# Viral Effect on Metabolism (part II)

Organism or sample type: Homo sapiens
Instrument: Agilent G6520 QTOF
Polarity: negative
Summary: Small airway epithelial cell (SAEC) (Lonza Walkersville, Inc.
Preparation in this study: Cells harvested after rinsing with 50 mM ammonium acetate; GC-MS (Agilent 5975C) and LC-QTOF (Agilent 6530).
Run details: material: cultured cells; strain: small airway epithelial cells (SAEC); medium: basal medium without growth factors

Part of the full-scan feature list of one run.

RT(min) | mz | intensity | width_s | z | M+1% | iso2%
5.59 | 325.186 | 1.2e3 | 7 | - | - | -
5.59 | 127.001 | 1.0e3 | 50 | - | - | -
5.65 | 241.217 | 2.1e3 | 83 | - | - | -
5.65 | 744.517 | 1.9e3 | 22 | 1 | 52 | -
5.65 | 325.017 | 1.3e3 | 10 | - | - | -
5.65 | 799.473 | 1.1e3 | 26 | - | - | -
5.67 | 275.105 | 1.4e3 | 59 | - | - | -
5.67 | 673.478 | 1.1e3 | 23 | 1 | 46 | -
5.69 | 279.081 | 2.6e3 | 36 | - | - | -
5.69 | 365.260 | 9.9e2 | 6 | - | - | -
5.70 | 61.989 | 3.2e3 | 51 | - | - | -
5.70 | 366.053 | 1.3e3 | 46 | - | - | -
5.70 | 137.026 | 1.2e3 | 43 | - | - | -
5.70 | 341.027 | 1.0e3 | 29 | - | - | -
5.72 | 130.992 | 2.7e3 | 244 | - | - | -
5.72 | 781.481 | 1.3e3 | 25 | - | - | -
5.74 | 798.469 | 2.4e3 | 22 | - | - | -
5.74 | 719.505 | 2.0e3 | 27 | 1 | 45 | -
5.77 | 780.479 | 2.4e3 | 24 | - | - | -
5.77 | 756.479 | 1.8e3 | 29 | 1 | 49 | -
5.80 | 234.047 | 1.2e3 | 27 | - | - | -
5.80 | 365.264 | 1.1e3 | 10 | - | - | -
5.82 | 380.975 | 1.8e3 | 198 | - | - | -
5.82 | 800.529 | 1.0e3 | 29 | - | - | -
5.89 | 215.038 | 1.3e3 | 9 | - | - | -
5.89 | 248.053 | 1.1e3 | 6 | - | - | -
5.90 | 372.108 | 1.4e3 | 61 | - | - | -
5.90 | 232.924 | 1.2e3 | 37 | - | - | -
5.92 | 176.983 | 1.2e3 | 45 | - | - | -
5.92 | 165.022 | 1.1e3 | 21 | - | - | -
5.92 | 269.043 | 1.0e3 | 26 | - | - | -
5.94 | 344.982 | 1.3e3 | 51 | - | - | -
5.94 | 802.551 | 1.2e3 | 31 | 1 | 51 | -
5.95 | 894.943 | 1.8e3 | 205 | - | - | -
5.95 | 188.940 | 1.2e3 | 22 | - | - | -
5.97 | 136.936 | 1.4e3 | 133 | - | - | -
5.99 | 754.463 | 1.8e3 | 24 | 1 | 64 | -
6.00 | 157.009 | 1.7e3 | 15 | - | - | -
6.02 | 199.168 | 1.2e3 | 5 | - | - | -
6.02 | 234.049 | 1.2e3 | 14 | - | - | -
